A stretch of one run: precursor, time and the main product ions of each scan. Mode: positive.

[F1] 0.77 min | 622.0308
| Peak m/z | Abundance [%] |
| ---: | ---: |
| 226.9132 | 29 |
| 242.9316 | 26 |
| 249.9393 | 23 |
| 270.9780 | 17 |
| 274.9208 | 27 |
| 289.9432 | 24 |
| 291.9564 | 25 |
| 309.9479 | 28 |
| 311.9480 | 21 |
| 312.9307 | 20 |
| 329.9572 | 32 |
| 331.9414 | 17 |
| 352.9453 | 21 |
| 475.9888 | 26 |
| 539.9961 | 21 |
| 540.0158 | 25 |
| 558.0325 | 37 |
| 622.0217 | 100 |

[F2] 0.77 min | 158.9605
| Peak m/z | Abundance [%] |
| ---: | ---: |
| 89.9415 | 17 |
| 95.9733 | 38 |
| 97.9688 | 100 |
| 100.0770 | 54 |
| 106.9929 | 18 |
| 113.9637 | 23 |
| 114.9691 | 29 |
| 116.9411 | 20 |
| 116.9760 | 45 |
| 117.9369 | 22 |
| 117.9756 | 24 |
| 125.0038 | 41 |
| 128.9376 | 22 |
| 131.9734 | 19 |
| 141.9590 | 86 |
| 142.0853 | 19 |
| 145.9492 | 24 |
| 158.9611 | 18 |

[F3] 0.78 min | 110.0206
| Peak m/z | Abundance [%] |
| ---: | ---: |
| 82.9953 | 56 |
| 87.0004 | 30 |
| 99.0101 | 57 |
| 110.0219 | 100 |

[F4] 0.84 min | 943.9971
| Peak m/z | Abundance [%] |
| ---: | ---: |
| 82.0348 | 2 |
| 226.1004 | 9 |
| 383.1770 | 7 |
| 417.7854 | 26 |
| 593.6328 | 9 |
| 596.7291 | 12 |
| 677.9609 | 5 |
| 709.7687 | 8 |
| 798.8857 | 11 |
| 807.1640 | 4 |
| 844.5408 | 12 |
| 849.2263 | 7 |
| 864.5053 | 9 |
| 924.4505 | 11 |
| 935.1882 | 4 |
| 943.9868 | 100 |

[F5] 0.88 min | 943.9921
| Peak m/z | Abundance [%] |
| ---: | ---: |
| 297.2318 | 8 |
| 412.9541 | 13 |
| 459.9140 | 15 |
| 521.9390 | 12 |
| 654.9607 | 17 |
| 755.7380 | 8 |
| 774.7013 | 6 |
| 819.8357 | 17 |
| 830.5633 | 9 |
| 887.7153 | 8 |
| 943.9955 | 100 |

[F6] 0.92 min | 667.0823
| Peak m/z | Abundance [%] |
| ---: | ---: |
| 229.9138 | 6 |
| 269.9364 | 10 |
| 274.9290 | 6 |
| 274.9886 | 4 |
| 291.9443 | 4 |
| 351.9486 | 4 |
| 393.9635 | 6 |
| 397.8227 | 5 |
| 436.9593 | 5 |
| 522.3561 | 5 |
| 540.0082 | 9 |
| 621.7903 | 5 |
| 622.0319 | 100 |
| 622.9669 | 4 |
| 623.0403 | 11 |
| 623.0947 | 3 |

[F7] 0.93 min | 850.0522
| Peak m/z | Abundance [%] |
| ---: | ---: |
| 226.1073 | 12 |
| 227.9138 | 20 |
| 250.8085 | 17 |
| 284.7878 | 17 |
| 310.7567 | 14 |
| 337.9455 | 12 |
| 361.9234 | 18 |
| 464.7381 | 19 |
| 468.8709 | 11 |
| 524.7554 | 19 |
| 566.9497 | 22 |
| 597.6852 | 11 |
| 706.8157 | 13 |
| 745.9198 | 16 |
| 761.7299 | 11 |
| 808.0085 | 96 |
| 809.0100 | 43 |
| 850.0472 | 100 |

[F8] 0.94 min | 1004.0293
| Peak m/z | Abundance [%] |
| ---: | ---: |
| 264.7991 | 17 |
| 499.1401 | 3 |
| 595.6406 | 12 |
| 654.7108 | 15 |
| 661.2685 | 8 |
| 677.0275 | 13 |
| 706.7991 | 10 |
| 836.9827 | 11 |
| 914.5148 | 7 |
| 915.0004 | 9 |
| 943.9869 | 100 |
| 945.0048 | 13 |
| 946.0336 | 13 |
| 952.4185 | 4 |
| 969.3010 | 8 |
| 985.0021 | 6 |

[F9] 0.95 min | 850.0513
| Peak m/z | Abundance [%] |
| ---: | ---: |
| 143.0549 | 18 |
| 226.1077 | 14 |
| 317.9425 | 12 |
| 359.9483 | 11 |
| 429.9459 | 14 |
| 442.0107 | 14 |
| 458.1965 | 12 |
| 463.8771 | 12 |
| 471.9614 | 12 |
| 597.2495 | 14 |
| 627.9680 | 12 |
| 637.0927 | 11 |
| 696.0103 | 12 |
| 808.0018 | 100 |
| 808.9848 | 23 |
| 810.0111 | 21 |
| 810.0516 | 13 |
| 850.0430 | 60 |

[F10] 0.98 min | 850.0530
| Peak m/z | Abundance [%] |
| ---: | ---: |
| 209.1028 | 35 |
| 226.0112 | 6 |
| 228.9089 | 21 |
| 281.2081 | 23 |
| 300.8317 | 15 |
| 383.9413 | 17 |
| 421.9812 | 19 |
| 621.1053 | 9 |
| 652.7184 | 18 |
| 675.9926 | 28 |
| 677.9806 | 8 |
| 808.0034 | 100 |
| 808.3676 | 8 |
| 808.9924 | 52 |
| 813.6509 | 13 |
| 850.0568 | 25 |

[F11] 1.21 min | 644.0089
| Peak m/z | Abundance [%] |
| ---: | ---: |
| 397.8843 | 31 |
| 470.7810 | 23 |
| 491.9943 | 19 |
| 505.5833 | 16 |
| 525.2783 | 8 |
| 526.7098 | 16 |
| 541.4269 | 28 |
| 565.9446 | 21 |
| 572.9089 | 31 |
| 614.4354 | 5 |
| 644.0118 | 100 |

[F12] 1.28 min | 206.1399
| Peak m/z | Abundance [%] |
| ---: | ---: |
| 128.9477 | 9 |
| 163.9371 | 7 |
| 175.1138 | 11 |
| 186.9508 | 20 |
| 187.0162 | 15 |
| 188.0685 | 6 |
| 188.1278 | 9 |
| 206.1409 | 100 |

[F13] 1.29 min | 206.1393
| Peak m/z | Abundance [%] |
| ---: | ---: |
| 76.0749 | 28 |
| 137.1346 | 15 |
| 142.9709 | 12 |
| 145.9260 | 10 |
| 160.0907 | 10 |
| 170.1110 | 8 |
| 186.9547 | 14 |
| 188.0302 | 10 |
| 188.0875 | 7 |
| 188.1254 | 19 |
| 206.1403 | 100 |

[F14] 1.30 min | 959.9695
| Peak m/z | Abundance [%] |
| ---: | ---: |
| 199.0877 | 22 |
| 290.0240 | 21 |
| 337.1014 | 5 |
| 424.4726 | 27 |
| 545.9517 | 15 |
| 790.5265 | 17 |
| 799.0985 | 19 |
| 837.4372 | 12 |
| 864.8422 | 28 |
| 885.8818 | 16 |
| 901.9724 | 14 |
| 921.9814 | 20 |
| 959.9612 | 100 |

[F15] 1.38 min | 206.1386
| Peak m/z | Abundance [%] |
| ---: | ---: |
| 76.0753 | 19 |
| 117.9331 | 18 |
| 170.1191 | 42 |
| 206.1408 | 100 |

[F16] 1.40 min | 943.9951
| Peak m/z | Abundance [%] |
| ---: | ---: |
| 339.1395 | 1 |
| 708.7676 | 7 |
| 732.7732 | 12 |
| 760.5278 | 8 |
| 786.8320 | 6 |
| 823.8238 | 5 |
| 824.7054 | 7 |
| 862.9537 | 7 |
| 920.9495 | 4 |
| 943.9883 | 100 |

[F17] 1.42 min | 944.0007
| Peak m/z | Abundance [%] |
| ---: | ---: |
| 489.8318 | 10 |
| 715.8531 | 6 |
| 800.5668 | 7 |
| 844.9990 | 8 |
| 943.9908 | 100 |

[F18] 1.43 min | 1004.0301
| Peak m/z | Abundance [%] |
| ---: | ---: |
| 514.9048 | 9 |
| 619.2477 | 17 |
| 706.7584 | 9 |
| 850.7217 | 15 |
| 864.6910 | 9 |
| 943.9902 | 100 |
| 944.9803 | 26 |
| 946.4593 | 6 |
| 946.5089 | 6 |

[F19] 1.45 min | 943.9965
| Peak m/z | Abundance [%] |
| ---: | ---: |
| 377.8393 | 28 |
| 685.8637 | 11 |
| 932.8342 | 9 |
| 943.9882 | 100 |

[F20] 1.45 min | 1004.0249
| Peak m/z | Abundance [%] |
| ---: | ---: |
| 670.0818 | 14 |
| 677.1036 | 6 |
| 698.6930 | 10 |
| 752.2036 | 3 |
| 776.3237 | 13 |
| 804.8550 | 3 |
| 896.8040 | 6 |
| 943.9868 | 100 |
| 944.1793 | 10 |
| 944.9263 | 13 |
| 944.9880 | 7 |
| 945.0407 | 12 |
| 945.9755 | 9 |
| 946.0295 | 14 |
| 946.9526 | 11 |

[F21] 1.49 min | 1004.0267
| Peak m/z | Abundance [%] |
| ---: | ---: |
| 84.0226 | 8 |
| 228.1214 | 15 |
| 402.7438 | 9 |
| 546.8048 | 8 |
| 636.6615 | 8 |
| 718.6660 | 6 |
| 907.3735 | 9 |
| 908.4343 | 4 |
| 943.9872 | 100 |
| 944.9916 | 12 |

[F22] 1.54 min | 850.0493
| Peak m/z | Abundance [%] |
| ---: | ---: |
| 158.9638 | 13 |
| 226.0995 | 20 |
| 228.1284 | 24 |
| 319.9290 | 13 |
| 390.8237 | 14 |
| 424.8392 | 15 |
| 429.9540 | 16 |
| 599.8565 | 13 |
| 635.9716 | 15 |
| 639.6378 | 12 |
| 675.9745 | 32 |
| 676.9858 | 21 |
| 695.9697 | 19 |
| 714.6895 | 23 |
| 746.3323 | 26 |
| 807.9948 | 100 |
| 810.0018 | 12 |
| 850.0393 | 42 |

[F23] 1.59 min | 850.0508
| Peak m/z | Abundance [%] |
| ---: | ---: |
| 173.9917 | 10 |
| 299.9252 | 12 |
| 306.0107 | 10 |
| 318.9550 | 19 |
| 321.2407 | 13 |
| 389.9769 | 9 |
| 543.9624 | 11 |
| 568.9921 | 20 |
| 597.6562 | 7 |
| 637.9837 | 13 |
| 676.9813 | 12 |
| 685.9198 | 7 |
| 691.5433 | 23 |
| 779.8325 | 11 |
| 807.9890 | 100 |
| 808.9562 | 9 |
| 809.0035 | 8 |
| 850.0494 | 44 |

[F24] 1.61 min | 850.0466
| Peak m/z | Abundance [%] |
| ---: | ---: |
| 228.1218 | 26 |
| 229.9292 | 18 |
| 298.2012 | 15 |
| 300.9218 | 20 |
| 431.2174 | 15 |
| 508.3188 | 15 |
| 525.7621 | 9 |
| 543.9548 | 15 |
| 566.9329 | 12 |
| 670.2286 | 7 |
| 706.6246 | 26 |
| 718.9585 | 10 |
| 732.5580 | 9 |
| 736.5889 | 9 |
| 792.1597 | 9 |
| 806.7004 | 8 |
| 808.0141 | 100 |
| 809.0146 | 60 |

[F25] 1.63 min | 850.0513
| Peak m/z | Abundance [%] |
| ---: | ---: |
| 256.1853 | 25 |
| 283.9176 | 13 |
| 291.9348 | 25 |
| 359.9461 | 14 |
| 388.9755 | 21 |
| 449.9712 | 19 |
| 451.9521 | 13 |
| 539.9435 | 13 |
| 543.9561 | 18 |
| 563.9858 | 25 |
| 652.7701 | 15 |
| 666.6456 | 19 |
| 675.9716 | 18 |
| 677.0168 | 14 |
| 758.8749 | 13 |
| 808.0044 | 100 |
| 808.9981 | 19 |
| 850.0436 | 67 |

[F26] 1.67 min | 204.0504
| Peak m/z | Abundance [%] |
| ---: | ---: |
| 104.0628 | 8 |
| 107.0516 | 9 |
| 145.0533 | 7 |
| 163.9386 | 14 |
| 168.1337 | 8 |
| 179.0081 | 5 |
| 181.9494 | 9 |
| 186.1129 | 12 |
| 186.9553 | 16 |
| 187.0224 | 31 |
| 204.0504 | 100 |

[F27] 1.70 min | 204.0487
| Peak m/z | Abundance [%] |
| ---: | ---: |
| 79.0535 | 12 |
| 104.0617 | 23 |
| 145.9290 | 16 |
| 158.0054 | 6 |
| 163.9362 | 12 |
| 174.1180 | 16 |
| 185.9878 | 7 |
| 186.1096 | 8 |
| 186.9557 | 11 |
| 187.0238 | 46 |
| 188.0226 | 4 |
| 204.0499 | 100 |

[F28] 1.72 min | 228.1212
| Peak m/z | Abundance [%] |
| ---: | ---: |
| 82.0250 | 30 |
| 156.9833 | 17 |
| 163.9355 | 25 |
| 181.9479 | 40 |
| 186.9592 | 45 |
| 188.0022 | 29 |
| 204.9686 | 25 |
| 209.9859 | 5 |
| 213.0766 | 25 |
| 228.1227 | 100 |

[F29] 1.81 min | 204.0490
| Peak m/z | Abundance [%] |
| ---: | ---: |
| 104.0638 | 8 |
| 115.9657 | 5 |
| 128.9513 | 6 |
| 141.0949 | 7 |
| 142.0918 | 5 |
| 145.9282 | 8 |
| 149.9097 | 6 |
| 155.0128 | 4 |
| 167.0146 | 4 |
| 168.0987 | 6 |
| 169.0829 | 4 |
| 181.9474 | 6 |
| 184.9589 | 5 |
| 186.1115 | 4 |
| 187.0207 | 50 |
| 188.0236 | 4 |
| 189.0191 | 7 |
| 204.0504 | 100 |

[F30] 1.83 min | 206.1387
| Peak m/z | Abundance [%] |
| ---: | ---: |
| 104.0493 | 40 |
| 170.1264 | 80 |
| 177.1287 | 19 |
| 188.0250 | 60 |
| 188.1250 | 100 |
| 189.0322 | 59 |

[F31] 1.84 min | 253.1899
| Peak m/z | Abundance [%] |
| ---: | ---: |
| 123.1167 | 24 |
| 157.1182 | 16 |
| 179.0677 | 20 |
| 205.1933 | 16 |
| 208.9610 | 13 |
| 216.9492 | 29 |
| 217.1405 | 35 |
| 253.1898 | 100 |

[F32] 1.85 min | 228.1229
| Peak m/z | Abundance [%] |
| ---: | ---: |
| 107.0858 | 20 |
| 139.1070 | 12 |
| 145.9234 | 42 |
| 163.9372 | 27 |
| 186.9492 | 28 |
| 206.0010 | 21 |
| 228.1192 | 100 |

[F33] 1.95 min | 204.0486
| Peak m/z | Abundance [%] |
| ---: | ---: |
| 104.0612 | 16 |
| 120.0600 | 3 |
| 185.9661 | 3 |
| 186.9565 | 5 |
| 187.0242 | 53 |
| 188.0262 | 8 |
| 188.1236 | 4 |
| 204.0475 | 100 |

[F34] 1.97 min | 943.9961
| Peak m/z | Abundance [%] |
| ---: | ---: |
| 118.0789 | 3 |
| 228.1161 | 5 |
| 492.7319 | 5 |
| 492.9369 | 7 |
| 699.7711 | 12 |
| 810.7754 | 10 |
| 815.3843 | 7 |
| 843.6552 | 2 |
| 852.6200 | 12 |
| 891.9907 | 5 |
| 900.0324 | 8 |
| 941.3062 | 5 |
| 943.9860 | 100 |

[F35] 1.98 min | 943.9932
| Peak m/z | Abundance [%] |
| ---: | ---: |
| 127.0353 | 19 |
| 356.8661 | 14 |
| 741.6658 | 11 |
| 811.3015 | 11 |
| 820.6523 | 4 |
| 854.7764 | 9 |
| 856.8145 | 4 |
| 865.3633 | 8 |
| 905.9220 | 12 |
| 943.9921 | 100 |

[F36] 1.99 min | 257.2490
| Peak m/z | Abundance [%] |
| ---: | ---: |
| 149.0114 | 15 |
| 151.0771 | 13 |
| 186.1498 | 4 |
| 200.9828 | 16 |
| 215.9212 | 13 |
| 223.1297 | 16 |
| 227.1205 | 11 |
| 239.1956 | 9 |
| 247.2438 | 15 |
| 257.2496 | 100 |

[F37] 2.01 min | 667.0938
| Peak m/z | Abundance [%] |
| ---: | ---: |
| 228.9132 | 13 |
| 249.9001 | 7 |
| 253.9483 | 8 |
| 274.9356 | 10 |
| 291.0045 | 8 |
| 292.0008 | 9 |
| 329.9670 | 12 |
| 334.9719 | 12 |
| 352.9562 | 8 |
| 382.7478 | 7 |
| 391.9741 | 9 |
| 415.9723 | 8 |
| 455.9890 | 7 |
| 463.3818 | 7 |
| 475.9979 | 10 |
| 618.7791 | 9 |
| 622.0270 | 100 |
| 623.0294 | 30 |

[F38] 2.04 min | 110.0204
| Peak m/z | Abundance [%] |
| ---: | ---: |
| 79.0166 | 5 |
| 87.0042 | 24 |
| 89.8869 | 4 |
| 99.0125 | 21 |
| 110.0207 | 100 |

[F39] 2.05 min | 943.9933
| Peak m/z | Abundance [%] |
| ---: | ---: |
| 171.0985 | 5 |
| 623.0412 | 5 |
| 670.7502 | 7 |
| 700.9754 | 9 |
| 776.7463 | 5 |
| 834.5187 | 7 |
| 841.6908 | 8 |
| 843.5372 | 5 |
| 853.5339 | 9 |
| 943.9962 | 100 |

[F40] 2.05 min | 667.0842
| Peak m/z | Abundance [%] |
| ---: | ---: |
| 232.9284 | 8 |
| 267.9439 | 11 |
| 287.9418 | 8 |
| 289.9974 | 7 |
| 355.9741 | 10 |
| 373.9631 | 6 |
| 395.9602 | 7 |
| 414.0009 | 8 |
| 419.1141 | 8 |
| 475.9955 | 16 |
| 477.9778 | 7 |
| 540.0042 | 9 |
| 541.0186 | 10 |
| 570.8329 | 6 |
| 622.0295 | 100 |
| 622.1785 | 7 |
| 623.0369 | 37 |
| 660.2081 | 6 |

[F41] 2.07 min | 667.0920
| Peak m/z | Abundance [%] |
| ---: | ---: |
| 250.9032 | 4 |
| 265.9454 | 4 |
| 269.9349 | 9 |
| 283.0255 | 7 |
| 288.9301 | 6 |
| 301.0529 | 5 |
| 351.9548 | 5 |
| 400.2800 | 5 |
| 427.9415 | 5 |
| 488.8674 | 6 |
| 503.0614 | 5 |
| 540.0015 | 7 |
| 622.0288 | 100 |
| 623.0291 | 36 |
| 623.0908 | 9 |
| 624.0425 | 10 |

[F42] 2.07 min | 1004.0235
| Peak m/z | Abundance [%] |
| ---: | ---: |
| 91.1238 | 10 |
| 152.0658 | 16 |
| 226.0929 | 13 |
| 242.9423 | 11 |
| 407.9174 | 12 |
| 473.8210 | 14 |
| 542.4909 | 14 |
| 600.6147 | 15 |
| 714.7614 | 11 |
| 733.4732 | 9 |
| 758.0366 | 10 |
| 762.0410 | 7 |
| 854.6179 | 18 |
| 901.8853 | 7 |
| 943.7670 | 5 |
| 943.9996 | 100 |
| 945.0064 | 17 |
| 946.0126 | 8 |

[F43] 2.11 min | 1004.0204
| Peak m/z | Abundance [%] |
| ---: | ---: |
| 199.0285 | 14 |
| 337.0952 | 11 |
| 486.1430 | 12 |
| 557.0139 | 6 |
| 595.8974 | 7 |
| 602.6990 | 7 |
| 693.8057 | 8 |
| 714.6481 | 6 |
| 714.7867 | 7 |
| 821.5747 | 11 |
| 838.1725 | 3 |
| 838.6497 | 5 |
| 859.5334 | 6 |
| 865.8428 | 7 |
| 927.1839 | 7 |
| 943.9907 | 100 |
| 944.9745 | 22 |
| 984.9982 | 6 |

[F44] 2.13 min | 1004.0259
| Peak m/z | Abundance [%] |
| ---: | ---: |
| 436.8986 | 14 |
| 614.8552 | 10 |
| 630.1262 | 13 |
| 648.8146 | 9 |
| 711.9676 | 13 |
| 750.7970 | 8 |
| 780.5703 | 15 |
| 809.2498 | 7 |
| 843.7128 | 9 |
| 857.4927 | 8 |
| 882.4979 | 9 |
| 901.6732 | 7 |
| 903.3362 | 6 |
| 943.8796 | 9 |
| 943.9932 | 100 |
| 944.0942 | 10 |
| 945.0072 | 22 |
| 945.9980 | 9 |

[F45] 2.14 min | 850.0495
| Peak m/z | Abundance [%] |
| ---: | ---: |
| 222.0069 | 29 |
| 228.1230 | 15 |
| 248.9188 | 20 |
| 349.1259 | 15 |
| 396.8116 | 14 |
| 418.9345 | 7 |
| 431.9537 | 26 |
| 451.1459 | 19 |
| 529.0620 | 21 |
| 563.9662 | 13 |
| 566.7985 | 12 |
| 674.5872 | 16 |
| 675.9554 | 38 |
| 773.1059 | 20 |
| 807.9966 | 100 |
| 809.0110 | 36 |
| 810.0160 | 17 |
| 850.0396 | 42 |

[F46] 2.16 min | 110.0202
| Peak m/z | Abundance [%] |
| ---: | ---: |
| 87.6404 | 4 |
| 89.5062 | 68 |
| 91.3446 | 17 |
| 98.5111 | 100 |
| 99.0146 | 41 |
| 110.0186 | 29 |

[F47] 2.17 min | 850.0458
| Peak m/z | Abundance [%] |
| ---: | ---: |
| 208.0818 | 22 |
| 228.1217 | 21 |
| 317.9294 | 30 |
| 320.9099 | 12 |
| 455.7392 | 22 |
| 542.7283 | 9 |
| 543.9556 | 5 |
| 567.7327 | 16 |
| 583.9715 | 9 |
| 610.8546 | 14 |
| 636.9647 | 14 |
| 650.9213 | 13 |
| 655.9653 | 36 |
| 675.9734 | 14 |
| 699.9590 | 22 |
| 808.0086 | 100 |
| 808.1477 | 22 |
| 809.0154 | 7 |

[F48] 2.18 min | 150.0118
| Peak m/z | Abundance [%] |
| ---: | ---: |
| 131.9297 | 15 |
| 132.0064 | 100 |

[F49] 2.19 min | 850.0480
| Peak m/z | Abundance [%] |
| ---: | ---: |
| 153.0304 | 19 |
| 175.9895 | 32 |
| 238.9727 | 13 |
| 256.1183 | 17 |
| 319.8694 | 19 |
| 355.8899 | 16 |
| 534.8010 | 17 |
| 635.9714 | 17 |
| 675.9764 | 23 |
| 696.0153 | 19 |
| 716.9581 | 13 |
| 737.5982 | 14 |
| 777.7919 | 15 |
| 807.9950 | 100 |
| 808.0795 | 19 |
| 809.0112 | 24 |
| 811.2165 | 21 |
| 850.0424 | 14 |

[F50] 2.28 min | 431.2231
| Peak m/z | Abundance [%] |
| ---: | ---: |
| 151.0733 | 60 |
| 152.0686 | 22 |
| 163.0760 | 26 |
| 223.1025 | 100 |
| 224.1100 | 23 |
| 228.1244 | 31 |
| 255.1261 | 43 |
| 255.2033 | 22 |
| 267.1305 | 89 |
| 268.1437 | 26 |
| 295.1440 | 50 |
| 299.1576 | 24 |
| 328.1703 | 27 |
| 338.1314 | 23 |
| 356.1491 | 29 |
| 369.9547 | 27 |
| 372.9561 | 22 |
| 399.2063 | 28 |

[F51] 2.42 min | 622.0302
| Peak m/z | Abundance [%] |
| ---: | ---: |
| 186.9627 | 3 |
| 228.9106 | 3 |
| 242.9273 | 3 |
| 252.9242 | 3 |
| 281.9516 | 3 |
| 289.9466 | 3 |
| 291.9272 | 3 |
| 333.9572 | 3 |
| 373.9785 | 3 |
| 380.6755 | 5 |
| 391.9873 | 3 |
| 393.9754 | 10 |
| 413.9770 | 4 |
| 415.9653 | 3 |
| 452.2189 | 3 |
| 540.0157 | 8 |
| 558.0193 | 6 |
| 622.0291 | 100 |

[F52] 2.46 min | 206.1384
| Peak m/z | Abundance [%] |
| ---: | ---: |
| 76.0730 | 11 |
| 137.9664 | 13 |
| 141.9564 | 5 |
| 170.1175 | 28 |
| 188.1260 | 36 |
| 206.1412 | 100 |

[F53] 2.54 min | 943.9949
| Peak m/z | Abundance [%] |
| ---: | ---: |
| 187.9495 | 12 |
| 545.8563 | 10 |
| 561.8136 | 14 |
| 577.9752 | 12 |
| 606.7635 | 20 |
| 656.0610 | 13 |
| 675.0941 | 16 |
| 686.0434 | 15 |
| 753.7893 | 11 |
| 784.7707 | 14 |
| 806.9871 | 15 |
| 815.6844 | 10 |
| 852.3972 | 22 |
| 885.4091 | 14 |
| 890.0276 | 21 |
| 900.4353 | 9 |
| 906.8185 | 16 |
| 943.9954 | 100 |

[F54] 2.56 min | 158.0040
| Peak m/z | Abundance [%] |
| ---: | ---: |
| 95.0812 | 10 |
| 106.9893 | 32 |
| 116.9734 | 46 |
| 125.0000 | 31 |
| 139.0148 | 9 |
| 152.9981 | 15 |
| 158.0005 | 100 |

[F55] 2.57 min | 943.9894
| Peak m/z | Abundance [%] |
| ---: | ---: |
| 190.0282 | 11 |
| 256.1165 | 14 |
| 259.0579 | 12 |
| 424.8585 | 2 |
| 431.8043 | 10 |
| 535.0627 | 7 |
| 624.0101 | 9 |
| 640.6958 | 6 |
| 677.8499 | 11 |
| 719.9988 | 15 |
| 724.1836 | 13 |
| 765.1185 | 7 |
| 812.6419 | 6 |
| 821.2201 | 7 |
| 943.9822 | 100 |

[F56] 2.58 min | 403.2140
| Peak m/z | Abundance [%] |
| ---: | ---: |
| 163.0770 | 81 |
| 165.0915 | 28 |
| 172.0343 | 23 |
| 176.9092 | 21 |
| 177.0808 | 19 |
| 201.9859 | 19 |
| 223.1064 | 17 |
| 228.1221 | 29 |
| 249.0754 | 25 |
| 267.1338 | 83 |
| 285.1371 | 19 |
| 286.2549 | 15 |
| 299.1606 | 100 |
| 300.8632 | 20 |
| 321.9788 | 19 |
| 339.1538 | 24 |
| 340.8940 | 17 |
| 342.1821 | 20 |

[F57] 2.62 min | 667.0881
| Peak m/z | Abundance [%] |
| ---: | ---: |
| 232.8046 | 6 |
| 236.0874 | 8 |
| 248.9173 | 11 |
| 277.1400 | 6 |
| 290.0899 | 7 |
| 351.0141 | 7 |
| 354.9340 | 6 |
| 371.1019 | 9 |
| 378.9485 | 10 |
| 455.9926 | 8 |
| 475.9989 | 7 |
| 540.0593 | 6 |
| 540.9921 | 8 |
| 558.0012 | 11 |
| 580.7647 | 6 |
| 622.0220 | 100 |
| 623.0264 | 15 |
| 623.0513 | 13 |

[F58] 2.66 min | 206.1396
| Peak m/z | Abundance [%] |
| ---: | ---: |
| 103.0748 | 10 |
| 157.1045 | 8 |
| 170.1175 | 16 |
| 171.1234 | 13 |
| 182.9545 | 10 |
| 206.1405 | 100 |

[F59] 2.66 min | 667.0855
| Peak m/z | Abundance [%] |
| ---: | ---: |
| 227.9932 | 7 |
| 269.9963 | 6 |
| 286.8471 | 6 |
| 287.9419 | 5 |
| 291.9388 | 7 |
| 318.0958 | 6 |
| 395.0919 | 6 |
| 402.0017 | 10 |
| 429.9860 | 4 |
| 449.3038 | 5 |
| 457.9853 | 8 |
| 477.9892 | 6 |
| 557.9980 | 7 |
| 622.0317 | 100 |
| 622.0768 | 13 |
| 622.3085 | 5 |
| 623.0546 | 15 |
| 626.6205 | 7 |

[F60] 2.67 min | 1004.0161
| Peak m/z | Abundance [%] |
| ---: | ---: |
| 226.1005 | 19 |
| 342.7835 | 12 |
| 361.9309 | 20 |
| 435.0505 | 9 |
| 502.8204 | 11 |
| 628.9912 | 13 |
| 638.6171 | 15 |
| 718.8924 | 12 |
| 730.9592 | 10 |
| 746.9993 | 10 |
| 786.1420 | 12 |
| 820.9659 | 15 |
| 832.6707 | 10 |
| 887.7617 | 24 |
| 929.8417 | 9 |
| 943.9931 | 100 |
| 944.9900 | 34 |
| 965.7210 | 11 |

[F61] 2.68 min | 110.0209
| Peak m/z | Abundance [%] |
| ---: | ---: |
| 82.9977 | 31 |
| 98.0139 | 41 |
| 99.0135 | 32 |
| 108.0174 | 41 |
| 110.0204 | 100 |

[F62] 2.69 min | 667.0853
| Peak m/z | Abundance [%] |
| ---: | ---: |
| 143.0490 | 11 |
| 227.9245 | 12 |
| 292.1661 | 8 |
| 311.0128 | 10 |
| 323.2217 | 8 |
| 330.9478 | 9 |
| 331.9512 | 13 |
| 342.1992 | 9 |
| 396.9008 | 11 |
| 431.8740 | 10 |
| 476.9749 | 7 |
| 496.0019 | 7 |
| 539.9958 | 12 |
| 587.2044 | 7 |
| 622.0302 | 100 |
| 625.0201 | 11 |
| 633.1144 | 11 |
| 639.9733 | 10 |

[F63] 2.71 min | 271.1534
| Peak m/z | Abundance [%] |
| ---: | ---: |
| 98.1037 | 17 |
| 137.1316 | 14 |
| 165.0893 | 67 |
| 166.0876 | 13 |
| 183.0979 | 9 |
| 195.0978 | 100 |
| 196.1057 | 11 |
| 201.0426 | 14 |
| 213.1132 | 8 |
| 223.1541 | 12 |
| 235.0914 | 17 |
| 248.0009 | 5 |
| 255.2269 | 12 |

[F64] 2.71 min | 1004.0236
| Peak m/z | Abundance [%] |
| ---: | ---: |
| 143.0533 | 9 |
| 244.9214 | 13 |
| 291.9431 | 22 |
| 383.1985 | 24 |
| 427.8663 | 15 |
| 636.2297 | 14 |
| 764.9918 | 13 |
| 767.8970 | 17 |
| 799.7165 | 11 |
| 843.6541 | 15 |
| 901.4931 | 9 |
| 910.7432 | 12 |
| 939.7310 | 9 |
| 943.9888 | 100 |
| 944.9968 | 31 |
| 948.7009 | 15 |
| 985.2147 | 15 |
| 994.7847 | 9 |

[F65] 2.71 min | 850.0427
| Peak m/z | Abundance [%] |
| ---: | ---: |
| 271.9409 | 31 |
| 310.9438 | 23 |
| 346.9860 | 23 |
| 416.9576 | 31 |
| 431.9761 | 29 |
| 468.1980 | 15 |
| 477.8413 | 20 |
| 554.9957 | 21 |
| 563.9646 | 18 |
| 620.8516 | 25 |
| 634.1220 | 36 |
| 638.8478 | 27 |
| 656.0039 | 14 |
| 728.8449 | 23 |
| 808.0024 | 100 |
| 809.0053 | 22 |
| 822.9625 | 18 |
| 850.0449 | 44 |

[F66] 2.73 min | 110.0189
| Peak m/z | Abundance [%] |
| ---: | ---: |
| 87.6361 | 10 |
| 89.5097 | 46 |
| 96.0098 | 13 |
| 98.5129 | 100 |
| 110.0198 | 30 |

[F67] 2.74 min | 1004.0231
| Peak m/z | Abundance [%] |
| ---: | ---: |
| 436.9057 | 31 |
| 482.1462 | 10 |
| 543.0667 | 9 |
| 552.9468 | 17 |
| 605.7830 | 15 |
| 613.9678 | 9 |
| 703.9097 | 16 |
| 741.7365 | 21 |
| 748.9877 | 16 |
| 837.0067 | 10 |
| 856.8856 | 12 |
| 863.3358 | 27 |
| 943.9930 | 100 |
| 944.2412 | 5 |
| 944.7432 | 3 |

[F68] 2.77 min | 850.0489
| Peak m/z | Abundance [%] |
| ---: | ---: |
| 228.1258 | 19 |
| 258.8900 | 29 |
| 319.9301 | 14 |
| 321.1334 | 21 |
| 383.9006 | 21 |
| 414.1971 | 14 |
| 452.9407 | 25 |
| 460.9737 | 23 |
| 565.2094 | 18 |
| 573.1357 | 25 |
| 675.9949 | 53 |
| 717.8344 | 19 |
| 720.2487 | 17 |
| 758.8945 | 14 |
| 808.0124 | 100 |
| 808.1448 | 19 |
| 809.0222 | 49 |
| 813.9968 | 15 |

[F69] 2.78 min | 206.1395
| Peak m/z | Abundance [%] |
| ---: | ---: |
| 164.9914 | 12 |
| 167.0078 | 9 |
| 170.1173 | 12 |
| 181.9522 | 12 |
| 184.9748 | 12 |
| 188.1319 | 14 |
| 190.0489 | 7 |
| 206.1409 | 100 |

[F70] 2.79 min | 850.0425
| Peak m/z | Abundance [%] |
| ---: | ---: |
| 208.0929 | 17 |
| 228.1183 | 13 |
| 348.9750 | 19 |
| 365.0718 | 14 |
| 388.9867 | 11 |
| 400.0159 | 7 |
| 513.8842 | 10 |
| 561.9651 | 15 |
| 564.9488 | 13 |
| 583.9533 | 18 |
| 608.9026 | 12 |
| 661.0360 | 7 |
| 676.0139 | 13 |
| 693.0923 | 19 |
| 776.3782 | 20 |
| 788.9095 | 14 |
| 808.0062 | 100 |
| 850.0313 | 51 |

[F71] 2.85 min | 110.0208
| Peak m/z | Abundance [%] |
| ---: | ---: |
| 87.0062 | 24 |
| 89.5071 | 25 |
| 90.5264 | 10 |
| 98.5118 | 100 |

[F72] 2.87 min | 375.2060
| Peak m/z | Abundance [%] |
| ---: | ---: |
| 163.0730 | 100 |
| 165.0893 | 82 |
| 169.0862 | 18 |
| 177.0890 | 34 |
| 195.0967 | 38 |
| 206.0779 | 17 |
| 207.0970 | 72 |
| 208.1013 | 26 |
| 228.1294 | 23 |
| 243.0916 | 17 |
| 267.1334 | 77 |
| 268.1383 | 18 |
| 282.1289 | 39 |
| 285.1421 | 37 |
| 314.1524 | 21 |
| 343.1845 | 40 |
| 350.8470 | 18 |
| 361.1989 | 29 |

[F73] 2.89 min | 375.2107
| Peak m/z | Abundance [%] |
| ---: | ---: |
| 163.0726 | 61 |
| 165.0895 | 23 |
| 177.0900 | 37 |
| 195.0982 | 30 |
| 206.0761 | 9 |
| 207.0994 | 24 |
| 237.1203 | 12 |
| 239.1253 | 25 |
| 267.1297 | 81 |
| 268.1347 | 13 |
| 283.1506 | 26 |
| 285.1449 | 36 |
| 311.1566 | 28 |
| 312.1585 | 14 |
| 313.1690 | 10 |
| 314.1646 | 14 |
| 343.1837 | 100 |
| 361.1910 | 30 |

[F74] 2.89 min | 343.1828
| Peak m/z | Abundance [%] |
| ---: | ---: |
| 163.0734 | 79 |
| 165.0879 | 19 |
| 177.0885 | 64 |
| 178.0898 | 14 |
| 179.1107 | 15 |
| 207.0968 | 77 |
| 207.1837 | 16 |
| 215.0990 | 15 |
| 237.1172 | 14 |
| 239.1209 | 27 |
| 253.1423 | 14 |
| 253.2455 | 14 |
| 267.1304 | 100 |
| 283.1473 | 40 |
| 285.1466 | 14 |
| 314.1653 | 14 |
| 337.1899 | 16 |
| 343.1872 | 18 |

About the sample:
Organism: Homo sapiens
Acquired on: maXis
This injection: extract: methanol-water (4:1); clinical group: healthy, caries free; method: C18 reverse phase, ESI positive, maXis; dentition stage: Mixed; material: saliva
Dataset: Children Saliva
Keywords: Saliva Childhood Caries Health
Repository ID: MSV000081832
